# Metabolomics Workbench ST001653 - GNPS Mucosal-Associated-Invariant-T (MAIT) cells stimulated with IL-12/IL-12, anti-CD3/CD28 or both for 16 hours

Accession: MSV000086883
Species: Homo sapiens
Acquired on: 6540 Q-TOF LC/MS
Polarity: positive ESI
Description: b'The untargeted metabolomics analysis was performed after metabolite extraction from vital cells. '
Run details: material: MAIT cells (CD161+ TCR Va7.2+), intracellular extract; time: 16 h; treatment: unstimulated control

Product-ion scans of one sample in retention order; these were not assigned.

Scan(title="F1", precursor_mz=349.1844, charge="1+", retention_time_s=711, peaks={109.0635: 18, 137.0945: 16, 145.0167: 24, 153.1058: 7, 160.9895: 22, 161.0273: 3, 161.9947: 18, 162.0187: 3, 212.9928: 6, 232.0838: 12, 240.8988: 5, 278.1406: 17, 280.1218: 4, 289.9862: 4, 309.0798: 14, 333.1552: 19, 333.2843: 19, 349.1837: 100})

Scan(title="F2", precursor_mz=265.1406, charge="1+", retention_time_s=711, peaks={80.9501: 29, 95.0855: 37, 98.9751: 32, 102.1301: 21, 105.0324: 79, 105.0868: 3, 118.0851: 48, 118.1329: 4, 128.9528: 32, 131.0844: 43, 136.1146: 5, 163.0600: 36, 165.0279: 42, 207.0940: 25, 211.0553: 17, 220.0980: 8, 250.1495: 11, 265.1386: 100})

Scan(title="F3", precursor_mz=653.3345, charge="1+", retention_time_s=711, peaks={97.0263: 21, 134.1778: 4, 345.7020: 5, 373.0418: 14, 393.1572: 5, 393.3467: 8, 413.0535: 7, 476.7337: 12, 517.0875: 7, 517.9125: 8, 520.7509: 6, 522.9396: 11, 526.9464: 5, 528.0807: 5, 570.7119: 7, 607.2568: 17, 618.7516: 7, 653.3314: 100})

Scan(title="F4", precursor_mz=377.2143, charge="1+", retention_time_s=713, peaks={67.0422: 7, 86.0969: 6, 87.0429: 7, 99.0774: 6, 100.0203: 20, 123.1152: 6, 173.0186: 3, 180.9795: 7, 193.0858: 5, 202.1043: 11, 206.1170: 8, 206.9367: 9, 260.1921: 3, 271.1666: 10, 284.2604: 8, 295.8919: 7, 311.1057: 4, 377.2128: 100})

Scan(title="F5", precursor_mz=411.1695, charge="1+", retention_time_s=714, peaks={97.0279: 13, 136.0614: 4, 166.1591: 5, 182.0882: 8, 188.9205: 7, 202.1030: 4, 211.0931: 10, 258.9475: 5, 268.1078: 5, 290.1475: 8, 304.1082: 7, 311.1444: 7, 321.3343: 5, 335.2656: 4, 346.9650: 3, 350.9082: 3, 353.1950: 3, 411.1641: 100})

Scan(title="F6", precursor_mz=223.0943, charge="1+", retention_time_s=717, peaks={69.0678: 6, 93.9745: 33, 94.9754: 4, 95.0854: 100, 95.1109: 9, 96.9606: 27, 97.9432: 25, 137.0971: 43, 137.1245: 3, 137.9626: 64, 137.9846: 12, 138.0287: 4, 139.0065: 33, 149.0202: 11, 149.0369: 4, 150.0234: 58, 150.0744: 4})

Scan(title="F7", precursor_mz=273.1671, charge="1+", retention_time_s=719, peaks={83.0853: 8, 105.0327: 41, 105.8714: 5, 121.0266: 10, 165.0894: 22, 167.0083: 5, 168.9516: 8, 176.1415: 29, 184.1138: 20, 186.9190: 14, 196.1378: 6, 215.9273: 16, 229.1184: 7, 253.1684: 9, 255.1280: 16, 258.2441: 12, 260.0452: 4, 273.1670: 100})

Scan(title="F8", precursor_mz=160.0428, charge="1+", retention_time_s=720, peaks={84.0804: 81, 84.1037: 9, 96.9934: 30, 97.9667: 19, 98.9176: 5, 114.0356: 89, 114.0916: 3, 114.1402: 20, 115.0391: 35, 117.0018: 100, 117.0464: 5, 120.8787: 3, 139.9321: 11, 150.0237: 30})

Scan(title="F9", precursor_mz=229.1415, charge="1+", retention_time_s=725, peaks={84.9607: 92, 85.0277: 6, 108.9222: 12, 137.8853: 82, 151.1282: 15, 219.1719: 17, 229.1430: 100})

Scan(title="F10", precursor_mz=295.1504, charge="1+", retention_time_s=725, peaks={69.0332: 67, 88.0473: 79, 89.0607: 38, 111.0804: 73, 134.0661: 52, 139.9441: 35, 164.8747: 16, 209.0742: 31, 212.8679: 100, 212.9063: 14, 212.9448: 34, 214.1164: 16, 237.1064: 58, 240.1582: 30, 245.9533: 50, 256.0605: 37, 258.8927: 81, 265.1051: 34})

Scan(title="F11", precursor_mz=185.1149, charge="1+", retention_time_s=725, peaks={69.0687: 100, 69.1004: 6, 69.9945: 23, 70.9571: 40, 74.0982: 34, 84.9591: 14, 93.0573: 57, 94.0656: 45, 96.9601: 73, 98.9613: 60, 99.9706: 27, 101.1367: 16, 117.1115: 14, 122.9330: 7, 134.0987: 44, 136.9828: 19, 137.1504: 8, 148.1104: 6})

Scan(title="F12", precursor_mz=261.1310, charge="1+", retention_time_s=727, peaks={69.0667: 6, 100.0405: 2, 108.0819: 27, 108.1115: 2, 108.1426: 2, 113.0945: 13, 115.0842: 2, 150.1530: 6, 150.1654: 3, 156.8876: 9, 174.9795: 28, 175.0141: 3, 180.9235: 19, 195.8895: 17, 195.9308: 3, 231.0675: 26, 238.0112: 7, 261.1300: 100})

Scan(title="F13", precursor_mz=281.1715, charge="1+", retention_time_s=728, peaks={69.0312: 4, 69.0695: 19, 95.0832: 18, 107.0838: 13, 127.0053: 5, 136.0593: 13, 156.8916: 11, 158.9601: 12, 165.0897: 4, 179.1076: 11, 183.9335: 9, 193.1168: 9, 214.8569: 11, 222.0744: 7, 251.1250: 20, 264.1955: 10, 271.8188: 9, 281.1732: 100})

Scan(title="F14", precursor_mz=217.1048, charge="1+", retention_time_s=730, peaks={75.0279: 59, 81.9623: 28, 82.9441: 43, 86.8794: 8, 88.0767: 29, 88.1009: 4, 93.9745: 100, 94.0008: 5, 116.0302: 84, 120.8837: 67, 143.0624: 46, 154.9450: 17, 158.0123: 55, 158.0479: 4, 165.1593: 11, 173.0783: 54, 173.1268: 6, 217.1059: 92})

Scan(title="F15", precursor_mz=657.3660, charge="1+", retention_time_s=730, peaks={62.9813: 2, 70.0654: 4, 172.1428: 1, 359.0527: 3, 384.8735: 1, 412.1595: 1, 424.4526: 1, 497.3072: 2, 529.9528: 1, 538.9145: 5, 590.2913: 4, 611.8744: 3, 626.0026: 2, 627.2992: 2, 632.9891: 2, 639.2192: 1, 652.6590: 2, 657.3641: 100})

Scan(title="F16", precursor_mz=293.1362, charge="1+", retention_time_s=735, peaks={86.9909: 8, 90.9759: 10, 91.0007: 1, 93.9640: 1, 96.9834: 15, 97.0271: 1, 158.8495: 1, 161.1308: 4, 164.8732: 5, 164.9001: 1, 165.8307: 1, 172.8805: 1, 191.1244: 9, 235.2952: 2, 236.9309: 7, 236.9783: 1, 275.8237: 2, 293.1386: 100})

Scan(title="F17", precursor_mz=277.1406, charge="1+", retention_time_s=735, peaks={62.0601: 94, 105.1442: 14, 145.0152: 68, 145.0733: 6, 165.9627: 28, 167.9077: 24, 172.9043: 8, 173.1063: 39, 173.1450: 3, 188.0279: 20, 188.9669: 51, 190.2249: 27, 191.1001: 34, 218.8999: 6, 236.8551: 19, 236.8712: 5, 237.9542: 7, 277.1372: 100})

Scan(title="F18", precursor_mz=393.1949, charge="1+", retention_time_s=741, peaks={72.9383: 10, 83.0099: 10, 86.0929: 23, 156.0618: 21, 168.0446: 9, 204.0062: 7, 208.0974: 17, 251.0868: 24, 258.9705: 7, 281.0259: 10, 293.0710: 7, 307.1534: 14, 331.1516: 7, 350.2038: 15, 356.1792: 17, 375.2126: 21, 377.1891: 5, 393.1925: 100})

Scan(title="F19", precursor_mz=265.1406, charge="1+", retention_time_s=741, peaks={75.0607: 4, 84.9606: 4, 127.0490: 41, 129.9608: 42, 135.0782: 57, 145.1000: 59, 163.1091: 22, 163.1483: 2, 184.0070: 100, 184.0771: 5, 184.0991: 3, 190.1281: 24, 190.1519: 6, 207.0984: 11, 235.0898: 55, 235.1572: 4, 265.1368: 37})

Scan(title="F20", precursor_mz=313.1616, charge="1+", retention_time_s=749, peaks={83.0510: 56, 95.0471: 100, 123.0401: 35, 132.0620: 26, 149.8628: 41, 171.0240: 61, 181.0816: 52, 183.0630: 27, 184.8336: 22, 186.9997: 47, 215.0862: 51, 222.1269: 22, 223.9158: 21, 239.0854: 59, 249.8943: 20, 267.1635: 21, 294.1660: 40, 313.1606: 94})

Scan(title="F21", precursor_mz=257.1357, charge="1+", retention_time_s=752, peaks={99.0896: 16, 102.1336: 14, 102.9314: 50, 102.9893: 2, 105.0717: 22, 139.1471: 3, 143.0164: 36, 143.0648: 3, 173.8782: 9, 194.8728: 6, 199.0491: 13, 199.0768: 3, 214.0733: 8, 241.0813: 19, 241.1094: 4, 257.1374: 100})

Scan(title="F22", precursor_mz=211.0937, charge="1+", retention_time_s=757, peaks={84.9589: 44, 101.9384: 100, 102.0069: 4, 114.9677: 63, 138.0959: 79, 138.1407: 6, 155.1397: 61, 192.0282: 34})

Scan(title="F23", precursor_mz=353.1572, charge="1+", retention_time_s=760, peaks={92.0590: 8, 121.0979: 7, 136.0755: 15, 160.0422: 10, 162.0347: 11, 162.1287: 8, 168.0531: 10, 174.0580: 7, 178.9081: 8, 203.0600: 8, 209.0467: 9, 211.0908: 5, 235.0968: 6, 258.1649: 7, 279.8623: 16, 293.1703: 9, 321.2105: 7, 353.1583: 100})

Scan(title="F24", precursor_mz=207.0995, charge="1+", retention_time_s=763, peaks={71.0501: 36, 83.0845: 66, 83.1046: 7, 84.9601: 90, 85.0636: 100, 85.1143: 3, 94.0658: 67, 95.8630: 10, 105.9641: 23, 107.0150: 28, 127.1217: 22, 127.8855: 5})

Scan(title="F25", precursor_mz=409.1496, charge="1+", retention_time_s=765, peaks={90.9748: 6, 97.0276: 5, 132.0665: 5, 183.0881: 9, 240.0941: 5, 256.1890: 9, 281.1208: 8, 303.8683: 16, 306.1378: 14, 319.8556: 12, 322.1932: 7, 329.0335: 8, 334.7801: 12, 348.8089: 5, 358.8739: 10, 379.2149: 21, 394.2238: 7, 409.1484: 100})

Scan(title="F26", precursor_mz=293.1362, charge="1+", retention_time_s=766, peaks={85.1143: 12, 90.9766: 100, 96.0432: 86, 105.0032: 88, 118.0931: 35, 121.0259: 56, 123.0383: 62, 140.9836: 64, 168.9927: 17, 169.1491: 10, 213.0425: 31, 213.0589: 13, 215.0995: 30, 231.1374: 10, 235.2422: 22, 278.1453: 20, 291.2589: 20, 293.1351: 66})

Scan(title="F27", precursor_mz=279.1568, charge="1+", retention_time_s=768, peaks={66.0800: 7, 67.0513: 7, 80.9469: 81, 80.9984: 3, 131.9746: 16, 149.0575: 47, 153.1143: 26, 153.9009: 5, 163.0694: 28, 163.0820: 18, 165.0878: 24, 219.1366: 55, 219.2015: 3, 220.1685: 14, 220.2015: 2, 235.1214: 28, 235.1662: 2, 279.1578: 100})

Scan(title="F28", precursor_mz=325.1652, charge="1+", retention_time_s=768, peaks={83.0859: 70, 87.9248: 37, 89.0607: 100, 106.0843: 27, 153.0112: 47, 157.0305: 88, 166.9343: 55, 207.0998: 43, 218.9246: 72, 226.1015: 33, 228.1251: 48, 243.0037: 19, 265.1391: 57, 266.0232: 22, 266.8817: 17, 279.1521: 32, 293.1723: 65, 309.1301: 42})

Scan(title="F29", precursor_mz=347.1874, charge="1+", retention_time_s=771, peaks={82.9434: 43, 84.0791: 22, 113.0589: 12, 118.0855: 14, 119.0088: 38, 161.9730: 34, 182.0598: 35, 189.2128: 12, 195.0578: 100, 264.8756: 21, 268.1794: 15, 269.2337: 33, 269.2594: 13, 291.1417: 43, 292.3226: 17, 306.8326: 36, 315.1655: 76, 330.3015: 20})

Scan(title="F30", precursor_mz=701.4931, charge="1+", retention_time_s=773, peaks={91.9400: 7, 189.0884: 6, 212.1031: 2, 238.0963: 4, 298.1089: 2, 300.7537: 3, 430.8725: 2, 499.9951: 1, 540.0467: 2, 548.7490: 8, 568.6598: 4, 573.4680: 3, 634.7881: 4, 650.1904: 1, 655.8912: 2, 669.3749: 2, 686.8610: 2, 701.4941: 100})

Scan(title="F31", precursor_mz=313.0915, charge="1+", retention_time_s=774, peaks={70.0651: 41, 80.9529: 8, 84.0526: 37, 141.0899: 32, 155.0312: 57, 155.0550: 14, 159.0655: 74, 159.1004: 6, 163.1011: 27, 164.8713: 22, 186.9731: 16, 202.1171: 11, 207.8351: 7, 212.0779: 7, 235.8714: 23, 236.8487: 14, 261.1151: 52, 313.0891: 100})

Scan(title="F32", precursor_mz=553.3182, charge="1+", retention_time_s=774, peaks={172.1275: 5, 196.0723: 13, 261.1254: 8, 291.8805: 15, 343.0827: 7, 353.1934: 10, 368.8106: 19, 369.1684: 15, 394.1377: 5, 397.2156: 15, 398.8052: 5, 418.7529: 10, 428.2305: 12, 454.3272: 7, 531.7084: 11, 532.2636: 14, 536.9762: 8, 553.3188: 100})

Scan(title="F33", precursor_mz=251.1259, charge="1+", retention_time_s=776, peaks={67.0523: 93, 67.0994: 4, 98.0292: 57, 123.0728: 53, 171.0822: 19, 191.2284: 22, 193.9366: 9, 194.0675: 28, 194.1450: 23, 194.1717: 4, 210.1611: 55, 210.2041: 6, 211.0591: 100, 212.1198: 35, 230.1103: 43})

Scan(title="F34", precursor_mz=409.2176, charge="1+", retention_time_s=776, peaks={67.0149: 63, 73.0640: 20, 80.9463: 16, 90.0550: 24, 98.0696: 26, 124.0494: 22, 165.1262: 12, 173.1171: 11, 204.9822: 10, 210.9571: 16, 211.0900: 28, 217.0807: 13, 223.0992: 16, 264.0277: 14, 364.1371: 14, 372.8168: 12, 393.7372: 10, 409.2203: 100})

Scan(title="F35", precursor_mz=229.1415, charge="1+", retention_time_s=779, peaks={67.0531: 46, 74.0573: 18, 84.9585: 100, 84.9832: 5, 94.9426: 27, 114.9701: 55, 115.0190: 5, 138.0535: 16, 140.0291: 39, 178.0926: 12, 182.9351: 30, 183.1387: 40, 229.1388: 38})

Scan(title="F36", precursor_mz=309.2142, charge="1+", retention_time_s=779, peaks={82.9439: 38, 121.0754: 67, 125.0191: 61, 126.0528: 100, 175.0618: 37, 184.1672: 63, 185.1725: 52, 190.8746: 60, 203.8636: 79, 205.1204: 38, 205.8024: 39, 206.1491: 45, 209.0746: 82, 222.0332: 50, 239.1262: 67, 251.1263: 71, 251.2076: 65, 280.1617: 65})

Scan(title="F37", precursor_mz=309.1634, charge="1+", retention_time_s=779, peaks={126.0530: 37, 127.1102: 27, 127.1227: 16, 143.1033: 24, 164.9603: 18, 184.1672: 22, 185.1680: 11, 206.1499: 35, 221.1489: 14, 235.8730: 20, 240.9021: 11, 251.1245: 14, 251.2087: 100, 252.2095: 16, 254.8416: 16, 279.1605: 17, 280.1586: 16, 309.1673: 86})

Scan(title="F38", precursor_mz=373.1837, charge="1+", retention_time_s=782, peaks={75.0447: 1, 94.0822: 1, 132.0103: 3, 168.9310: 7, 175.1083: 13, 191.0888: 11, 191.1469: 1, 239.1255: 6, 239.1402: 3, 273.0931: 7, 285.1827: 2, 288.7350: 3, 302.2642: 5, 302.2994: 1, 327.1685: 7, 343.2111: 9, 370.8891: 1, 373.1853: 100})

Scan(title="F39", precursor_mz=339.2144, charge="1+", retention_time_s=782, peaks={66.0077: 18, 84.9591: 18, 109.9973: 15, 123.0427: 29, 123.1156: 13, 142.1563: 24, 146.0935: 12, 193.9590: 28, 205.0814: 14, 213.1603: 16, 221.1193: 14, 235.9353: 12, 275.0921: 16, 276.7249: 31, 282.0029: 23, 321.2028: 20, 331.7860: 11, 339.2135: 100})

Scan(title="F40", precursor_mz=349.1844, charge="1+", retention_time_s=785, peaks={121.0624: 9, 123.1165: 9, 135.0789: 21, 151.0358: 8, 201.1097: 30, 207.0995: 6, 218.8521: 10, 227.1337: 23, 245.1853: 4, 247.2087: 7, 273.0516: 7, 282.8829: 17, 307.2422: 4, 308.2308: 21, 309.1894: 6, 309.2089: 4, 314.0553: 14, 349.1834: 100})

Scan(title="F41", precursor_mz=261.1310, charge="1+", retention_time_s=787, peaks={74.0575: 21, 89.1253: 5, 95.0843: 9, 109.9449: 17, 117.0684: 14, 123.0779: 7, 134.0271: 13, 135.0781: 27, 142.9613: 33, 144.9146: 6, 147.0789: 9, 158.9030: 18, 169.0162: 12, 178.8928: 8, 190.0870: 25, 200.9484: 15, 246.2283: 23, 261.1298: 100})

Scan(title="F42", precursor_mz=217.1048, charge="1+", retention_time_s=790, peaks={62.9813: 59, 84.9583: 37, 89.0610: 44, 91.0566: 10, 97.1162: 15, 98.9541: 51, 107.0484: 46, 112.9897: 100, 125.0548: 28, 136.9289: 38, 136.9463: 10, 141.9182: 49, 148.1194: 9, 157.1093: 10, 198.9294: 10, 204.9709: 52, 205.0006: 9, 217.1047: 26})

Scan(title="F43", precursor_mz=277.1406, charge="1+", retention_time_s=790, peaks={74.0594: 26, 76.0279: 48, 80.9474: 60, 80.9710: 7, 90.9754: 68, 91.0530: 13, 115.0057: 29, 117.0561: 90, 117.0878: 9, 125.0182: 38, 125.0408: 7, 145.0148: 40, 159.0827: 89, 186.0558: 100, 189.0431: 50, 203.9872: 11, 261.1077: 24, 277.1392: 42})

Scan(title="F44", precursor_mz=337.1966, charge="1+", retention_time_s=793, peaks={82.9437: 12, 84.9590: 32, 88.0365: 27, 127.0768: 18, 149.0552: 34, 152.0744: 26, 155.0336: 23, 161.0582: 13, 175.1094: 16, 183.0996: 29, 187.1312: 24, 228.1208: 11, 307.1402: 12, 319.1500: 14, 320.1915: 31, 321.1310: 54, 323.2272: 12, 337.1971: 100})

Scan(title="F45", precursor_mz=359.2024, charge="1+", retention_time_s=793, peaks={93.0696: 5, 115.8526: 3, 133.0993: 11, 179.1023: 6, 213.1095: 4, 214.9160: 7, 215.9231: 6, 249.8325: 8, 256.2260: 7, 257.2274: 16, 260.1264: 4, 292.1159: 13, 301.1381: 3, 302.8655: 3, 305.6799: 14, 314.2584: 8, 326.2316: 10, 359.2045: 100})

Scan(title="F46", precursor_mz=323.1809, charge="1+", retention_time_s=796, peaks={84.9600: 21, 89.0161: 6, 167.0663: 24, 171.0363: 11, 189.0399: 13, 201.1638: 9, 205.0860: 26, 209.0786: 41, 233.2939: 9, 241.1437: 12, 251.1225: 12, 252.1617: 11, 265.1444: 17, 277.0965: 39, 277.1666: 25, 291.1516: 19, 305.1848: 26, 323.1820: 100})

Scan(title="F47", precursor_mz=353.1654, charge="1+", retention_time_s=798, peaks={75.0422: 25, 89.0603: 84, 125.0208: 63, 149.0574: 100, 168.0038: 48, 174.0603: 28, 175.0622: 50, 187.1338: 78, 189.0849: 57, 192.9374: 47, 197.0748: 39, 210.8738: 34, 212.0968: 27, 219.0672: 25, 237.1185: 94, 265.1091: 35, 318.1694: 23, 322.9297: 32})

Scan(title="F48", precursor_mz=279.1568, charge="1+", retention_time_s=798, peaks={71.0497: 11, 71.0589: 8, 84.9574: 5, 85.0259: 83, 85.0607: 6, 86.0026: 21, 86.9907: 67, 87.0155: 6, 98.9157: 32, 145.0173: 51, 151.0381: 48, 174.1160: 11, 214.8181: 67, 229.9410: 95, 230.9571: 59, 279.1570: 100})

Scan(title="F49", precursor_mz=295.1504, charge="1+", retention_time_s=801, peaks={72.0527: 55, 75.0015: 15, 90.9762: 76, 110.0939: 61, 123.0404: 100, 124.0467: 37, 165.0814: 26, 170.9287: 90, 173.1270: 10, 177.0568: 28, 179.0644: 56, 181.0815: 36, 187.8270: 55, 215.8681: 12, 239.1216: 33, 251.1806: 49, 277.1429: 14, 279.8543: 13})

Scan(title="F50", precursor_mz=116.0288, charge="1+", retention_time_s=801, peaks={70.0636: 100, 70.0989: 6, 73.0274: 51, 73.0776: 6, 90.9958: 40, 91.0263: 3})

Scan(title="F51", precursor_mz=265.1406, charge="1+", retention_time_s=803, peaks={80.9464: 39, 110.0513: 10, 112.1094: 35, 118.0806: 5, 129.0409: 8, 146.0950: 64, 156.8892: 34, 181.0499: 18, 191.1045: 54, 191.1421: 5, 200.8805: 16, 207.0984: 42, 210.0482: 25, 234.1137: 19, 249.1439: 100, 249.1931: 10, 249.7258: 6, 265.1431: 34})

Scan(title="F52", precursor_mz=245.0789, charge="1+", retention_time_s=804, peaks={69.0699: 94, 69.0948: 9, 84.9598: 34, 102.0908: 15, 125.8764: 100, 143.0256: 35, 143.0496: 8, 149.0195: 63, 154.0853: 43, 159.9147: 38, 180.9007: 22, 184.0562: 14, 184.0793: 19, 213.1055: 98, 213.1551: 7, 215.0903: 99, 215.1510: 8, 218.1183: 16})

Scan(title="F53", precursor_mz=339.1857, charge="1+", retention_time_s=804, peaks={80.9472: 100, 90.9765: 12, 141.0131: 31, 144.0963: 40, 173.8681: 13, 177.0654: 63, 180.0758: 14, 182.1181: 19, 194.8739: 55, 224.9615: 15, 267.1532: 29, 276.8246: 13, 280.1917: 45, 283.1885: 13, 305.2209: 14, 307.1492: 47, 309.1583: 33, 325.2203: 52})

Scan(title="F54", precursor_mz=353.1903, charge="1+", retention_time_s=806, peaks={80.9482: 84, 113.0530: 31, 163.0718: 49, 168.1373: 47, 194.8544: 87, 227.0568: 41, 235.8730: 32, 237.1086: 100, 261.8549: 24, 276.1616: 36, 279.1522: 22, 280.0962: 40, 286.8719: 25, 295.1614: 39, 321.2021: 34, 333.8087: 18, 334.8631: 45, 353.1895: 91})

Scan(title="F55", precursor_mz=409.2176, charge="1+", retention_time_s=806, peaks={80.9480: 49, 89.0601: 33, 93.0415: 29, 95.0868: 38, 107.9639: 27, 128.9980: 18, 159.1148: 45, 160.0428: 29, 164.0813: 26, 195.0618: 46, 203.0807: 23, 223.0919: 22, 259.1005: 29, 267.9870: 32, 280.8861: 29, 294.8088: 23, 355.2972: 20, 409.2181: 100})

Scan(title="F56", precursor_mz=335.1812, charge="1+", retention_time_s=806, peaks={82.9429: 30, 154.0855: 28, 155.0825: 26, 160.0454: 15, 163.0726: 100, 200.0359: 59, 206.9514: 22, 249.1445: 95, 255.1053: 36, 263.1177: 45, 269.1021: 17, 276.0565: 39, 289.1090: 52, 289.1853: 44, 317.1635: 41, 319.1604: 21, 320.1834: 35, 335.1763: 72})

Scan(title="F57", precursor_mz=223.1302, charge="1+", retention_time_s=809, peaks={87.9101: 20, 119.0813: 32, 149.1708: 10, 156.8923: 100, 156.9465: 6})

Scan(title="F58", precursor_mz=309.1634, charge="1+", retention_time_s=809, peaks={62.9815: 17, 71.0172: 3, 107.0828: 3, 111.0401: 16, 113.8852: 5, 151.9042: 2, 157.0982: 15, 163.0728: 12, 167.0662: 11, 188.9118: 22, 195.1055: 8, 223.1371: 8, 223.1593: 2, 251.0559: 9, 251.1584: 15, 277.1370: 14, 279.1033: 3, 309.1669: 100})

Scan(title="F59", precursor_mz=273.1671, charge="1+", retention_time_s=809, peaks={74.0227: 20, 74.0726: 1, 123.0535: 7, 127.0745: 26, 127.1052: 2, 128.0594: 8, 128.1060: 1, 128.1532: 4, 153.0207: 8, 255.7989: 6, 258.2428: 15, 273.1684: 100})

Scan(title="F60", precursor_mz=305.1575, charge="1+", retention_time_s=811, peaks={127.0920: 3, 147.0410: 12, 178.9118: 4, 179.1708: 3, 182.1497: 8, 189.8602: 8, 191.0749: 4, 231.1340: 4, 235.0172: 11, 245.2324: 14, 249.1107: 13, 249.1624: 1, 287.2768: 18, 288.1482: 15, 288.1851: 3, 289.1452: 14, 298.1044: 5, 305.1561: 100})

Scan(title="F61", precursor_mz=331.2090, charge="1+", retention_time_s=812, peaks={136.0493: 6, 154.9060: 1, 190.0955: 3, 210.8391: 4, 210.8656: 1, 223.2229: 3, 254.8616: 4, 255.8659: 4, 256.2971: 1, 276.1647: 3, 286.8457: 4, 331.2080: 100})

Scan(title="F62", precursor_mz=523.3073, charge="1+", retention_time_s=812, peaks={166.0010: 5, 173.1268: 15, 184.1696: 14, 213.1584: 13, 269.8710: 5, 331.1498: 25, 333.1552: 4, 335.1428: 12, 351.1515: 4, 413.3495: 8, 428.9798: 9, 457.7363: 4, 476.2376: 5, 499.9623: 5, 502.2510: 15, 503.9559: 4, 505.2792: 11, 523.3075: 100})

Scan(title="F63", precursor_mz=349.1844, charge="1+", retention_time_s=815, peaks={62.9823: 8, 84.9584: 11, 96.9960: 26, 116.0684: 8, 140.1068: 14, 152.9440: 13, 162.0556: 23, 171.0806: 13, 191.1085: 11, 229.2309: 18, 230.8217: 18, 237.0726: 11, 244.8473: 9, 249.1473: 8, 331.2997: 11, 333.1622: 25, 334.2329: 11, 349.1883: 100})

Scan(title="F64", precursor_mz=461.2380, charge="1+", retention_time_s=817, peaks={74.0576: 12, 90.9761: 4, 133.0852: 3, 169.8918: 1, 185.1227: 11, 261.1442: 9, 287.1367: 7, 288.0851: 2, 376.0788: 2, 379.7948: 1, 390.1655: 6, 406.2176: 1, 422.3858: 1, 446.7942: 2, 451.0396: 1, 461.2356: 100})

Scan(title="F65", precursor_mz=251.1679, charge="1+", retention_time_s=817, peaks={99.0469: 56, 99.0769: 3, 147.1142: 37, 147.1275: 40, 163.0695: 25, 167.0390: 31, 195.0304: 100, 195.0818: 9})

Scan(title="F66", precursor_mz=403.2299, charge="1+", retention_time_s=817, peaks={90.9763: 50, 104.0772: 8, 169.0816: 21, 185.1367: 17, 202.1065: 13, 239.1212: 10, 260.1328: 27, 278.8903: 10, 285.9725: 16, 289.1378: 13, 297.8596: 21, 308.2530: 38, 328.9690: 15, 343.1133: 28, 385.1649: 9, 388.2012: 18, 388.2487: 16, 403.2303: 100})

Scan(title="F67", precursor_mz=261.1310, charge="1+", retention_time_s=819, peaks={64.9774: 8, 65.0132: 1, 69.0335: 16, 69.0787: 1, 98.0680: 6, 98.0779: 3, 98.1130: 1, 134.8508: 2, 165.8202: 2, 188.9029: 9, 202.1021: 6, 202.1616: 1, 236.7696: 3, 236.7906: 1, 261.1292: 100})

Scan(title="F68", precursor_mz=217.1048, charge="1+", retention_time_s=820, peaks={69.0195: 24, 80.9460: 42, 95.0823: 92, 96.9610: 33, 100.9458: 43, 115.0369: 16, 122.9682: 24, 132.0809: 81, 132.1151: 11, 132.9397: 81, 132.9722: 100, 141.9204: 85, 142.1555: 53, 175.1530: 11, 199.0255: 38, 201.0436: 50, 209.1110: 20, 217.1033: 74})

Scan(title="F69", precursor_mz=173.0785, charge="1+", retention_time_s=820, peaks={96.9597: 100, 96.9997: 3, 97.0716: 4, 119.9764: 22, 129.0683: 53, 129.1081: 5, 129.1239: 4, 129.8722: 3, 133.9296: 34, 133.9594: 4, 133.9799: 2, 155.9035: 2, 156.9556: 38, 157.0128: 3, 160.0972: 9})

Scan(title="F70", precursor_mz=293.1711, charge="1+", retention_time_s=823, peaks={80.9470: 45, 84.9606: 27, 91.9334: 64, 93.0311: 100, 139.1139: 23, 160.1326: 22, 177.0838: 19, 181.0835: 24, 190.9211: 91, 201.8819: 63, 218.0505: 18, 234.1436: 31, 246.8586: 40, 251.0602: 94, 257.1597: 37, 264.0885: 35, 275.1600: 22, 293.1711: 58})

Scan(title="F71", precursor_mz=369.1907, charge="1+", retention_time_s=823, peaks={119.0522: 78, 137.0540: 63, 155.0642: 54, 161.0465: 41, 195.0963: 26, 197.1099: 98, 237.0655: 92, 237.1062: 40, 238.8573: 100, 258.0298: 35, 263.1399: 28, 281.1137: 26, 304.8260: 38, 311.1766: 26, 337.1588: 62, 337.1958: 71, 338.8576: 23, 351.2199: 36})

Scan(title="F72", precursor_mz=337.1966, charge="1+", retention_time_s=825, peaks={94.0366: 4, 95.0478: 38, 101.0529: 9, 137.0184: 11, 175.0305: 12, 178.0390: 37, 178.0739: 4, 212.0099: 24, 215.1267: 18, 223.2375: 7, 242.2491: 21, 263.2862: 7, 275.1514: 9, 289.0661: 3, 294.1338: 3, 307.1507: 7, 319.1872: 16, 337.1982: 100})

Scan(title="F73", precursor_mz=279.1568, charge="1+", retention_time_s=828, peaks={69.0798: 27, 82.9426: 76, 84.9579: 40, 87.0431: 100, 87.0683: 11, 90.9749: 78, 99.0429: 98, 134.0484: 10, 150.0413: 44, 155.0279: 21, 193.0516: 48, 196.8570: 30, 203.8820: 15, 205.0308: 7, 219.0967: 14, 232.2463: 8, 248.1347: 58, 248.1673: 11})

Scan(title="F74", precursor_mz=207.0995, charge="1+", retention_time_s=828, peaks={84.9601: 100, 84.9871: 8, 96.9374: 60, 126.9477: 44, 126.9940: 4, 184.0649: 18, 184.0751: 8, 197.2240: 20})
